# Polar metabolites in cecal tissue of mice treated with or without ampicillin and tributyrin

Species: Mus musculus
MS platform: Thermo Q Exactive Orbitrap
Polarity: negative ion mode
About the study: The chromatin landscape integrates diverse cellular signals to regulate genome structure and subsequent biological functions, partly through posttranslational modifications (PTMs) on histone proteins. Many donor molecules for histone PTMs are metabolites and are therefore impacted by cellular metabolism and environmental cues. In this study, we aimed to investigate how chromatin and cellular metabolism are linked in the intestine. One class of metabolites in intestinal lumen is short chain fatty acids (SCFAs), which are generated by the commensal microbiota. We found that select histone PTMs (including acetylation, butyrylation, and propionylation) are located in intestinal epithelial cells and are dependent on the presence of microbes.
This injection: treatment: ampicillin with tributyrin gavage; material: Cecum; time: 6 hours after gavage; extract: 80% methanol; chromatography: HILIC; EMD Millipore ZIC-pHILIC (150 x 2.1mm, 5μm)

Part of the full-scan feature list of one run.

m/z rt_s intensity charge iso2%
170.082 420 5.0e4 - -
279.127 420 4.3e4 - -
151.007 422 5.5e4 - -
203.997 422 4.5e4 - -
660.343 422 6.6e4 1 11
539.287 422 5.9e4 1 -
310.116 424 5.4e4 - -
243.033 424 4.5e4 - -
146.046 426 6.3e4 - -
524.244 426 4.6e4 1 -
60.978 428 1.4e5 - -
125.024 428 8.6e4 - -
146.028 428 5.8e4 - -
673.221 428 5.9e4 1 -
176.039 429 1.6e5 - -
126.031 429 9.2e4 - -
769.200 430 9.1e4 1 12
475.125 430 4.6e4 1 -
92.026 431 4.2e5 - -
121.052 431 3.9e5 - -
91.030 431 3.8e5 - -
120.057 431 3.4e5 - -
136.052 431 3.1e5 - -
130.041 431 3.1e5 - -
133.052 431 3.0e5 - -
131.036 431 3.0e5 - -
148.052 431 2.6e5 - -
157.052 431 2.4e5 - -
159.068 431 2.3e5 - -
122.036 431 2.2e5 - -
163.063 431 2.2e5 - -
118.041 431 2.1e5 - -
136.991 431 2.1e5 - -
186.078 431 2.0e5 - -
171.068 431 2.0e5 - -
147.067 431 2.0e5 - -
213.976 431 1.9e5 2 -
105.046 431 1.8e5 - -
90.010 431 1.7e5 - -
108.020 431 1.7e5 - -
124.052 431 1.7e5 - -
149.047 431 1.4e5 - -
173.083 431 1.2e5 - -
81.046 431 1.2e5 - -
172.063 431 1.2e5 - -
144.057 431 1.2e5 - -
175.063 431 1.1e5 - -
114.936 431 1.1e5 - -
146.072 431 1.1e5 - -
93.009 431 1.1e5 - -
189.078 431 1.0e5 - -
121.041 431 1.0e5 - -
134.072 431 1.0e5 - -
116.026 431 1.0e5 - -
177.078 431 1.0e5 - -
162.067 431 9.4e4 - -
177.023 431 9.0e4 - -
198.079 431 8.4e4 - -
119.061 431 7.6e4 - -
191.057 431 7.5e4 - -
160.063 431 7.2e4 - -
146.036 431 7.0e4 - -
104.026 431 7.0e4 - -
135.031 431 6.8e4 - -
174.078 431 6.6e4 - -
160.052 431 6.6e4 - -
202.073 431 6.5e4 - -
190.073 431 6.4e4 - -
213.089 431 5.9e4 - -
120.020 431 5.8e4 - -
187.062 431 5.6e4 - -
210.078 431 5.5e4 - -
94.041 431 5.5e4 - -
161.083 431 5.4e4 - -
148.063 431 5.1e4 - -
139.051 431 4.7e4 - -
133.041 431 4.6e4 - -
166.062 431 4.5e4 - -
201.078 431 4.4e4 - -
183.067 431 4.4e4 - -
184.062 431 4.3e4 - -
119.025 431 4.3e4 - -
188.057 431 4.2e4 - -
529.285 432 7.2e4 - -
713.353 432 6.2e4 1 10
61.009 433 1.4e5 - -
74.025 433 1.1e5 - -
143.035 433 6.7e4 - -
466.103 434 2.7e5 1 -
465.106 434 6.6e4 - -
259.076 435 1.3e5 - -
180.034 435 8.9e4 - -
186.150 435 7.1e4 - -
192.034 435 6.8e4 1 -
540.176 435 3.2e5 - -
625.273 435 1.0e5 1 10
601.327 435 4.9e4 1 -
144.103 437 3.1e5 1 -
135.044 437 1.7e5 - -
302.066 437 9.8e4 - -
232.155 437 6.8e4 - -
145.070 437 6.0e4 - -
128.942 437 5.9e4 - -
329.085 437 5.5e4 - -
230.140 437 4.6e4 - -
543.242 437 1.9e5 1 5
497.237 437 1.1e5 1 -
761.427 437 7.4e4 1 28
477.178 437 5.4e4 1 -
72.989 439 1.7e5 - -
93.046 439 9.4e4 - -
295.609 439 7.2e4 2 -
162.079 439 4.6e4 - -
317.640 439 4.2e4 - -
504.222 439 8.6e4 1 7
467.168 439 5.3e4 1 -
114.936 441 1.2e5 - -
61.008 441 1.0e5 - -
348.102 441 7.9e4 - -
458.263 441 1.6e5 1 4
487.199 441 1.4e5 1 -
532.276 441 7.1e4 - -
697.213 441 5.1e4 1 -
615.199 441 4.3e4 1 -
202.051 443 1.3e5 - -
253.051 443 1.3e5 1 -
93.009 443 7.9e4 - -
207.051 443 5.7e4 - -
141.019 443 4.4e4 - -
349.002 444 2.1e5 1 -
227.104 444 1.5e5 - -
61.008 444 1.3e5 - -
93.046 444 1.0e5 - -
114.020 444 9.4e4 - -
152.046 444 5.2e4 - -
245.093 444 4.9e4 - -
138.031 444 4.6e4 - -
117.020 444 4.5e4 - -
525.271 445 1.4e5 1 5
72.990 446 1.9e5 - -
60.978 446 1.6e5 - -
288.619 446 1.5e5 - -
505.099 449 2.0e5 1 6
578.247 449 1.6e5 1 7
784.197 449 5.8e4 1 12
91.030 450 2.3e5 - -
72.993 450 7.2e4 - -
93.009 450 5.9e4 - -
102.056 452 2.6e5 - -
59.014 454 4.2e5 - -
111.009 454 2.6e5 - -
61.008 454 1.5e5 - -
114.936 454 1.1e5 - -
148.062 454 8.4e4 - -
238.075 454 6.0e4 - -
473.109 454 5.6e4 - -
698.309 454 4.4e4 - -
117.997 456 6.5e4 - -
137.046 456 4.5e4 - -
91.030 458 2.0e5 - -
469.101 458 4.7e5 - -
738.208 458 2.4e5 1 11
79.957 460 1.2e5 - -
60.978 460 8.0e4 - -
468.105 460 1.2e5 - -
110.976 461 3.9e5 - -
463.192 462 1.1e5 1 9
470.104 462 8.6e4 - -
68.014 463 2.8e5 - -
102.056 463 2.8e5 - -
69.009 463 1.4e5 - -
121.030 463 1.3e5 - -
123.902 463 6.1e4 - -
67.030 463 5.1e4 - -
65.014 465 4.3e5 - -
66.010 465 2.4e5 - -
82.030 465 2.2e5 - -
148.052 465 1.6e5 - -
283.061 465 1.4e5 1 -
118.041 465 1.3e5 - -
61.009 465 1.3e5 - -
60.978 465 1.1e5 - -
90.010 465 1.1e5 - -
147.068 465 1.1e5 - -
173.083 465 8.6e4 - -
198.079 465 5.4e4 - -
84.020 465 5.2e4 - -
172.063 465 5.0e4 - -
164.047 465 4.9e4 - -
108.040 465 4.8e4 - -
146.072 465 4.7e4 - -
189.078 465 4.2e4 - -
573.274 466 7.9e4 2 -
115.040 469 3.1e5 1 -
61.008 469 1.4e5 - -
114.936 469 9.3e4 - -
135.066 469 6.1e4 - -
84.951 471 3.6e5 - -
72.990 471 1.8e5 - -
181.072 471 8.7e4 - -
